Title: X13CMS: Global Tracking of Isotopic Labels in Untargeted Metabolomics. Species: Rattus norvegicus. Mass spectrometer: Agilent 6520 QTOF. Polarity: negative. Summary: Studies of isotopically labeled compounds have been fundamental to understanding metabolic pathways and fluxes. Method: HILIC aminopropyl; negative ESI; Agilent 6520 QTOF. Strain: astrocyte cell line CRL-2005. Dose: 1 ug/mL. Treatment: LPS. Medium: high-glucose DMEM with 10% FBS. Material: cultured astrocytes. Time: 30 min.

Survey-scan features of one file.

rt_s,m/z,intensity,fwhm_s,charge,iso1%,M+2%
1098,1340.872,2.4e3,10,-,-,-
1098,1165.876,2.4e3,12,-,-,-
1098,1410.853,2.3e3,10,1,88,87
1099,914.938,9.3e3,69,-,-,-
1099,529.985,4.4e3,71,-,-,-
1099,1065.918,3.7e3,54,-,-,-
1099,1230.899,2.9e3,7,-,-,-
1099,891.909,2.9e3,10,-,-,-
1099,1246.868,2.8e3,12,-,-,-
1099,1060.944,2.6e3,10,-,-,-
1099,1381.871,2.5e3,7,1,103,-
1099,1146.903,2.5e3,11,-,-,-
1099,959.881,2.4e3,8,-,-,-
1099,283.976,2.3e3,11,-,-,-
1100,861.914,3.7e3,29,-,-,-
1100,926.942,3.3e3,11,-,-,-
1100,1216.903,2.9e3,38,1,103,-
1100,1088.931,2.7e3,6,-,-,-
1100,1276.873,2.7e3,7,-,-,-
1100,1311.886,2.6e3,12,-,-,-
1100,974.899,2.4e3,17,-,-,-
1100,1260.878,2.2e3,5,-,-,-
1101,717.016,6.3e3,17,-,-,-
1101,720.945,3.8e3,51,-,-,-
1101,821.974,3.2e3,17,-,-,-
1101,1358.843,2.7e3,17,-,-,-
1101,943.411,2.2e3,19,-,-,-
1101,1235.878,2.2e3,11,-,-,-
1102,790.934,5.0e3,52,-,-,-
1102,760.948,4.8e3,8,2,49,-
1102,942.918,4.1e3,45,-,-,-
1102,873.932,3.4e3,44,-,-,-
1102,1012.894,3.1e3,38,1,90,-
1102,900.910,2.9e3,18,-,-,-
1102,1055.884,2.8e3,19,1,85,-
1102,1095.884,2.8e3,21,-,-,-
1103,447.982,4.3e3,77,-,-,-
1103,901.915,4.1e3,42,2,55,-
1103,880.940,3.7e3,11,-,-,-
1103,1066.947,3.6e3,9,-,-,-
